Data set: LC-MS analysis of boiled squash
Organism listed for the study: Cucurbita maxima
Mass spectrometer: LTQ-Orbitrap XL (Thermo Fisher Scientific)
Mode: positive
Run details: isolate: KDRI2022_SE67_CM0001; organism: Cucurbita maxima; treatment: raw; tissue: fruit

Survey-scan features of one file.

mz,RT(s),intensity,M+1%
112.112,245,1.3e5,-
235.176,245,1.1e5,-
203.228,245,6.6e4,-
186.196,247,3.6e5,-
115.123,247,2.9e5,5
203.219,248,7.9e4,-
129.139,250,4.7e5,8
102.617,250,1.2e5,-
204.220,250,8.8e4,15
174.136,250,8.0e4,19
186.196,252,3.8e5,10
115.123,252,3.0e5,5
146.165,252,2.9e5,-
112.112,258,2.6e5,5
175.090,258,1.4e5,-
160.181,260,1.2e5,7
145.607,260,1.0e5,-
235.185,263,1.0e5,-
235.175,263,8.3e4,-
184.181,265,2.1e5,9
107.107,265,1.5e5,-
231.218,265,9.6e4,11
243.218,267,1.7e5,12
113.599,267,9.9e4,-
142.134,267,6.8e4,-
257.233,272,8.0e4,11
110.008,274,5.2e5,-
128.019,274,1.7e5,-
153.032,274,9.7e4,-
125.986,275,4.5e5,-
548.603,277,4.5e5,-
562.336,280,4.1e5,60
239.016,280,1.5e5,-
311.969,280,8.9e4,-
418.069,280,7.9e4,-
197.990,280,6.7e4,-
123.040,282,4.1e5,-
110.006,283,4.8e5,-
151.029,283,2.4e5,-
139.527,283,2.4e5,-
